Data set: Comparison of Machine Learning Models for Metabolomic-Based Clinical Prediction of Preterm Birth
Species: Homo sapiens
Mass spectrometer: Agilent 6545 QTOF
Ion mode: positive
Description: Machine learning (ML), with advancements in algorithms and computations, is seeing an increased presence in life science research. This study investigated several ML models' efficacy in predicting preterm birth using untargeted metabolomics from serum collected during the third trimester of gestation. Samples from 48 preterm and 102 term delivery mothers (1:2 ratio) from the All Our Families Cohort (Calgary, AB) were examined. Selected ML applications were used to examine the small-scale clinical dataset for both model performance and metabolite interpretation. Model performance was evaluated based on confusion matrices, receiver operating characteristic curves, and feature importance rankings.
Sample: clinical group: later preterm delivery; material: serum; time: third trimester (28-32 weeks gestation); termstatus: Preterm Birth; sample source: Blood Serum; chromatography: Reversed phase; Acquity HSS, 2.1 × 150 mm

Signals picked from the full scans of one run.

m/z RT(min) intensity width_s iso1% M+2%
353.132 8.95 1.2e3 2 - -
243.941 8.95 5.2e2 4 - -
331.150 8.96 3.3e3 3 13 -
285.146 8.96 1.8e3 3 16 -
271.086 8.96 1.8e3 5 - -
142.976 8.96 1.3e3 131 - -
297.109 8.96 1.2e3 4 - -
341.156 8.96 9.8e2 7 - -
243.090 8.96 7.0e2 4 - -
396.240 8.96 6.8e2 4 - -
365.192 8.96 6.4e2 5 - -
299.105 8.96 6.1e2 4 - -
498.274 8.96 5.6e2 4 - -
288.921 8.96 5.1e2 3 - -
333.059 8.96 5.1e2 2 - -
265.072 8.96 4.8e2 3 - -
278.208 8.96 1.7e3 6 - -
353.192 8.96 6.8e2 5 - -
447.195 8.97 8.3e2 2 - -
357.202 8.97 7.6e2 4 - -
608.403 8.97 7.4e2 11 - -
332.182 8.97 6.7e2 3 - -
343.186 8.97 4.7e2 5 - -
497.270 8.97 2.3e3 4 - -
327.192 8.97 8.7e2 7 - -
319.150 8.97 8.1e2 3 - -
465.244 8.97 6.2e2 3 - -
249.182 8.97 6.0e2 6 - -
314.304 8.97 5.8e2 6 - -
542.332 8.97 5.5e2 18 - -
135.116 8.97 4.7e2 3 - -
297.145 8.98 3.4e3 3 14 -
235.166 8.98 1.7e3 5 16 -
191.179 8.98 1.1e3 5 - -
144.585 8.98 4.9e2 2 - -
209.189 8.98 2.5e3 4 19 -
119.085 8.99 1.4e3 4 - -
564.377 8.99 8.6e2 11 - -
135.080 8.99 5.8e2 3 - -
281.138 9.00 5.1e2 4 - -
227.082 9.01 1.0e3 4 - -
188.143 9.01 7.6e2 4 - -
498.809 9.01 6.0e2 14 - -
468.306 9.02 2.8e3 4 25 -
285.203 9.02 6.9e2 4 - -
330.299 9.02 5.5e2 4 - -
490.289 9.02 1.1e3 5 26 -
563.375 9.03 3.0e3 11 - -
253.631 9.03 8.5e2 5 39 -
295.189 9.03 1.1e3 4 - -
569.327 9.03 8.0e2 4 - -
187.585 9.03 6.8e2 3 - -
186.185 9.04 1.9e3 4 - -
498.307 9.04 1.1e3 13 - -
379.171 9.04 6.8e2 5 - -
310.234 9.04 6.1e2 4 - -
805.411 9.04 5.9e2 5 - -
476.796 9.05 6.7e2 13 - -
369.226 9.05 6.2e2 4 - -
321.166 9.06 8.1e2 6 - -
476.294 9.07 1.4e3 12 - -
239.161 9.07 8.8e2 4 - -
212.200 9.07 4.9e2 4 - -
176.143 9.07 3.6e3 5 12 -
359.218 9.08 1.6e3 5 21 -
224.143 9.08 1.0e3 4 - -
578.361 9.08 6.5e2 10 58 -
122.096 9.09 1.6e3 8 - -
121.088 9.09 1.2e3 5 - -
191.162 9.09 9.8e2 6 - -
134.096 9.09 5.2e2 5 - -
279.192 9.10 9.1e2 8 - -
520.351 9.10 9.6e2 9 - -
219.136 9.10 6.3e2 5 - -
451.803 9.11 4.7e2 13 - -
454.281 9.12 1.8e3 12 47 -
241.119 9.12 5.8e2 5 - -
274.179 9.13 6.5e2 4 - -
323.146 9.14 2.8e3 5 18 -
307.223 9.15 8.6e2 7 - -
451.162 9.16 4.7e2 10 - -
432.268 9.17 1.7e3 14 - -
303.192 9.17 1.2e3 4 - -
518.322 9.17 1.1e3 4 - -
411.197 9.17 8.5e2 11 - -
423.233 9.17 5.9e2 4 - -
425.213 9.18 9.7e2 4 - -
473.144 9.18 6.2e2 9 - -
556.348 9.18 5.4e2 14 66 -
335.160 9.18 3.2e3 4 24 -
432.769 9.19 9.6e2 12 - -
475.322 9.20 3.3e3 9 - -
259.166 9.20 5.5e2 10 - -
495.189 9.20 1.0e3 5 - -
542.322 9.21 8.6e2 5 34 -
534.335 9.21 4.9e2 13 - -
135.116 9.21 6.0e2 5 - -
353.206 9.21 5.8e2 7 - -
191.179 9.22 1.7e3 4 - -
365.170 9.22 1.4e3 4 26 -
332.278 9.22 1.3e3 3 - -
427.267 9.22 7.5e2 4 - -
249.145 9.22 6.3e2 4 - -
324.141 9.22 5.4e2 4 - -
540.246 9.22 4.9e2 2 - -
445.277 9.23 1.6e3 4 24 -
235.166 9.23 1.5e3 7 - -
476.325 9.23 7.4e2 9 - -
360.309 9.23 6.5e2 3 - -
483.225 9.23 5.5e2 4 - -
253.215 9.23 4.8e2 3 - -
293.207 9.24 2.7e3 5 19 -
242.117 9.24 1.5e3 4 - -
319.187 9.24 1.4e3 4 21 -
593.367 9.24 6.2e2 12 - -
410.255 9.25 2.2e3 13 - -
797.520 9.25 7.2e2 11 45 -
315.191 9.25 5.0e2 5 - -
397.255 9.26 1.3e3 4 - -
571.856 9.26 4.8e2 14 - -
511.286 9.26 6.7e2 4 - -
439.228 9.27 2.2e3 4 23 -
410.757 9.27 9.3e2 11 - -
186.185 9.28 1.9e3 4 - -
227.200 9.28 1.3e3 4 - -
753.495 9.29 1.3e3 10 - -
310.200 9.29 1.1e3 4 - -
388.242 9.30 1.9e3 12 40 -
295.189 9.30 1.2e3 4 - -
571.354 9.30 8.1e2 12 - -
313.200 9.30 5.1e2 3 - -
376.304 9.30 4.9e2 5 - -
325.197 9.31 2.3e3 4 - -
279.098 9.31 1.7e3 3 19 -
305.207 9.31 8.5e2 6 - -
358.257 9.31 7.4e2 4 - -
111.116 9.31 6.9e2 3 - -
239.161 9.31 5.4e2 5 - -
330.225 9.31 4.9e2 3 - -
549.341 9.32 1.3e3 13 - -
199.169 9.32 6.2e2 4 - -
351.155 9.32 5.9e2 5 - -
754.497 9.33 5.0e2 11 - -
516.304 9.34 7.5e2 6 - -
431.296 9.34 2.3e3 7 23 -
549.842 9.34 7.0e2 13 - -
494.322 9.35 2.5e3 6 25 -
266.638 9.35 8.4e2 5 35 -
709.469 9.37 2.2e3 10 - -
261.182 9.37 5.9e2 4 - -
383.166 9.37 4.9e2 4 - -
331.150 9.38 2.4e3 4 18 -
365.171 9.38 1.2e3 4 24 -
527.830 9.38 8.3e2 14 - -
326.197 9.38 5.0e2 7 - -
354.227 9.38 5.0e2 5 - -
415.210 9.39 8.5e2 5 - -
317.208 9.39 5.9e2 4 - -
527.328 9.40 1.9e3 12 19 -
366.228 9.40 6.3e2 11 - -
511.286 9.40 5.4e2 4 - -
710.471 9.40 7.4e2 12 - -
254.144 9.41 7.8e2 4 - -
353.228 9.42 6.1e2 4 - -
524.850 9.42 4.8e2 13 - -
665.443 9.43 3.3e3 11 - -
186.185 9.44 6.1e2 4 - -
439.229 9.44 1.0e3 4 - -
349.197 9.44 9.0e2 4 - -
291.155 9.45 1.6e3 4 - -
332.329 9.45 1.2e3 4 - -
219.114 9.45 6.5e2 4 - -
666.445 9.45 9.9e2 11 - -
329.207 9.45 9.4e2 11 - -
502.837 9.46 5.5e2 13 58 -
506.318 9.46 4.7e2 13 - -
204.079 9.46 4.9e2 3 - -
485.144 9.47 1.4e3 3 23 -
391.186 9.47 1.3e3 4 26 57
367.207 9.47 5.6e2 5 - -
281.172 9.48 5.4e2 4 - -
259.129 9.48 5.2e2 4 - -
295.188 9.49 9.9e2 16 - -
480.824 9.49 9.0e2 11 - -
304.158 9.49 7.0e2 5 - -
505.315 9.50 2.2e3 13 51 -
333.166 9.50 5.8e2 7 - -
387.269 9.50 5.5e2 7 - -
325.175 9.50 5.2e2 10 - -
337.103 9.50 2.1e3 4 19 -
483.302 9.51 2.7e3 12 52 -
472.310 9.51 5.1e2 6 - -
359.218 9.52 1.3e3 7 24 -
343.223 9.52 6.6e2 4 - -
239.127 9.52 6.2e2 4 - -
317.171 9.52 1.7e3 4 20 -
346.132 9.52 6.6e2 4 - -
644.401 9.52 4.9e2 12 - -
348.129 9.52 4.7e2 3 - -
249.182 9.53 1.5e3 5 - -
368.114 9.53 6.6e2 4 - -
621.417 9.54 3.5e3 10 30 -
233.151 9.54 6.1e2 4 - -
279.646 9.54 2.7e3 4 41 -
279.156 9.54 1.8e3 5 - -
542.320 9.55 3.5e3 4 25 -
283.187 9.55 7.3e2 8 - -
423.197 9.56 6.1e2 5 - -
237.144 9.56 5.0e2 5 - -
459.312 9.56 4.8e2 10 - -
504.304 9.56 4.7e2 4 - -
200.200 9.56 7.5e2 4 - -
260.638 9.56 4.9e2 4 - -
482.322 9.57 1.3e3 5 - -
236.640 9.57 7.8e2 3 - -
357.277 9.57 2.6e3 4 21 -
291.646 9.58 5.7e2 5 - -
461.289 9.58 3.0e3 13 15 -
70.991 9.58 1.2e3 203 - -
544.338 9.59 2.0e3 4 27 -
307.187 9.59 4.9e2 13 - -
373.197 9.60 8.3e2 5 - -
566.319 9.60 5.8e2 6 - -
458.811 9.60 7.4e2 13 - -
461.790 9.61 1.5e3 11 - -
622.889 9.61 5.5e2 14 - -
428.284 9.62 4.8e2 6 - -
347.181 9.63 1.4e3 4 - -
439.777 9.63 1.4e3 12 - -
622.389 9.63 7.6e2 13 - -
250.179 9.63 7.4e2 9 - -
333.166 9.63 5.7e2 5 - -
168.578 9.63 4.9e2 3 - -
600.375 9.64 1.1e3 13 - -
211.100 9.64 6.6e2 3 - -
855.562 9.64 6.1e2 12 - -
245.153 9.64 5.8e2 3 - -
481.275 9.65 1.3e3 3 24 -
313.096 9.65 1.2e3 4 - -
578.391 9.65 1.1e3 10 - -
252.126 9.65 7.9e2 3 - -
311.125 9.65 7.5e2 4 - -
258.623 9.65 7.3e2 4 - -
478.291 9.65 2.5e3 3 23 -
335.218 9.65 1.0e3 4 - -
500.272 9.65 7.1e2 4 - -
439.235 9.65 6.8e2 3 - -
285.101 9.65 6.7e2 4 - -
367.207 9.65 4.9e2 4 - -
337.073 9.66 6.0e2 3 - -
600.876 9.66 6.8e2 12 - -
439.276 9.67 3.0e3 13 14 -
502.291 9.67 1.5e3 3 31 -
524.273 9.67 5.2e2 3 - -
436.798 9.68 7.2e2 13 - -
425.212 9.68 5.8e2 6 - -
578.362 9.68 1.4e3 12 27 -
373.233 9.69 4.7e2 5 - -
293.150 9.70 1.2e3 4 - -
578.864 9.70 8.5e2 13 44 -
411.197 9.70 7.0e2 4 - -
303.645 9.71 6.5e2 4 - -
568.337 9.71 2.1e3 4 31 -
621.280 9.71 8.4e2 6 - -
271.658 9.71 5.0e2 5 - -
590.319 9.72 1.4e3 3 29 -
604.290 9.72 1.1e3 5 28 -
294.205 9.72 8.5e2 4 - -
812.539 9.72 4.8e2 11 - -
200.201 9.72 2.2e3 4 17 -
627.297 9.72 1.7e3 4 - -
610.307 9.72 1.7e3 4 28 -
287.632 9.72 1.1e3 5 - -
548.297 9.72 5.1e2 3 - -
619.254 9.72 4.9e2 5 - -
539.311 9.73 2.1e3 3 59 -
288.632 9.73 1.9e3 5 40 -
287.129 9.73 9.6e2 4 - -
104.106 9.73 3.2e3 4 - -
607.400 9.73 6.7e2 4 - -
575.884 9.73 4.9e2 13 72 -
140.068 9.74 2.3e3 6 - -
289.630 9.74 8.2e2 5 - -
551.311 9.74 6.9e2 3 56 -
628.298 9.74 5.5e2 4 - -
811.537 9.75 1.1e3 10 - -
563.374 9.75 1.1e3 4 28 -
305.135 9.75 6.5e2 4 - -
553.871 9.75 5.7e2 16 - -
414.785 9.75 6.4e2 14 - -
453.244 9.76 3.5e3 3 - -
291.646 9.76 3.0e3 5 30 -
519.348 9.76 1.7e3 4 - -
476.325 9.76 7.2e2 5 - -
557.352 9.76 4.7e2 14 - -
556.349 9.77 2.1e3 13 55 -
389.228 9.77 1.9e3 4 - -
475.322 9.77 2.5e3 4 - -
470.367 9.77 5.6e2 3 - -
379.171 9.78 6.5e2 5 - -
511.249 9.78 5.7e2 6 - -
417.262 9.78 2.9e3 13 41 -
236.221 9.79 6.6e2 4 - -
314.340 9.79 5.9e2 8 - -
219.195 9.79 1.5e3 4 - -
307.166 9.80 2.0e3 4 19 -
533.364 9.81 3.1e3 9 30 -
411.270 9.81 1.5e3 4 20 -
454.291 9.81 5.3e2 6 - -
534.336 9.83 2.6e3 13 - -
767.510 9.83 1.8e3 11 35 -
347.160 9.84 1.2e3 6 - -
202.591 9.84 9.7e2 4 31 -
179.588 9.84 4.8e2 4 - -
395.249 9.84 2.4e3 12 - -
307.187 9.84 5.5e2 5 - -
347.181 9.86 1.5e3 5 - -
531.858 9.86 8.9e2 11 - -
311.196 9.86 6.3e2 5 - -
391.163 9.86 9.8e2 4 - -
372.345 9.86 6.6e2 5 - -
534.838 9.87 1.5e3 11 37 -
395.751 9.87 1.0e3 10 - -
379.207 9.87 2.1e3 3 19 -
501.332 9.89 5.2e2 9 - -
532.359 9.89 5.2e2 13 - -
271.187 9.90 1.0e3 4 - -
510.347 9.90 6.0e2 12 - -
339.213 9.91 1.4e3 3 - -
267.646 9.91 3.5e3 5 25 -
509.845 9.92 8.7e2 14 - -
512.323 9.92 3.2e3 13 - -
651.409 9.92 8.0e2 13 - -
381.223 9.92 5.6e2 8 - -
333.166 9.93 9.7e2 5 - -
365.192 9.94 5.2e2 3 - -
651.910 9.94 5.9e2 13 - -
373.236 9.95 9.5e2 8 - -
489.338 9.95 1.9e3 8 34 -
512.824 9.95 1.6e3 13 33 -
723.484 9.96 2.9e3 11 35 -
315.193 9.96 1.0e3 4 - -
317.208 9.96 6.2e2 9 - -
249.182 9.97 1.1e3 7 - -
393.157 9.98 1.1e3 3 26 -
449.147 9.98 6.7e2 4 - -
310.156 9.98 6.6e2 4 - -
546.353 9.98 5.8e2 4 - -
185.588 9.98 2.1e3 4 25 -
161.096 9.98 1.3e3 4 - -
194.593 9.98 1.2e3 4 - -
206.101 9.98 1.2e3 4 - -
629.396 9.98 1.2e3 13 - -
215.106 9.98 1.0e3 4 - -
487.832 9.98 1.0e3 12 - -
332.221 9.98 8.4e2 4 - -
299.161 9.98 6.8e2 4 - -
479.319 9.98 6.0e2 11 - -
328.178 9.98 5.8e2 3 - -
237.111 9.98 5.6e2 3 - -
269.137 9.98 5.5e2 3 - -
370.257 9.99 3.3e3 4 22 -
209.117 9.99 7.4e2 4 - -
490.310 9.99 3.5e3 11 - -
331.187 9.99 3.1e3 7 - -
395.201 9.99 7.6e2 4 - -
363.155 10.00 4.8e2 4 - -
321.166 10.01 2.1e3 4 20 -
488.333 10.01 5.8e2 13 - -
92.503 10.01 5.4e2 183 - -
490.811 10.03 1.9e3 12 - -
629.898 10.03 7.5e2 12 - -
539.317 10.04 1.6e3 6 - -
476.273 10.04 1.5e3 4 22 -
332.190 10.04 6.4e2 6 - -
269.208 10.04 9.9e2 11 - -
680.462 10.04 9.9e2 10 - -
246.623 10.04 9.5e2 5 - -
495.291 10.04 7.2e2 3 - -
505.309 10.04 5.1e2 5 - -
491.312 10.05 6.9e2 12 - -
257.151 10.05 6.1e2 3 - -
607.383 10.05 1.6e3 13 64 -
604.905 10.05 5.0e2 14 - -
235.167 10.06 5.6e2 5 - -
466.320 10.06 5.6e2 13 - -
679.458 10.07 3.4e3 10 - -
359.218 10.07 5.7e2 10 - -
329.207 10.08 1.9e3 5 - -
429.142 10.08 7.5e2 4 - -
279.194 10.08 8.3e2 3 - -
327.193 10.08 6.3e2 10 - -
202.590 10.09 6.1e2 4 - -
465.819 10.09 8.8e2 13 - -
389.228 10.09 5.4e2 7 - -
313.233 10.09 4.7e2 14 - -
360.361 10.10 5.4e2 5 - -
280.170 10.11 4.7e2 6 - -
467.259 10.12 2.9e3 6 21 -
580.290 10.12 1.2e3 6 - -
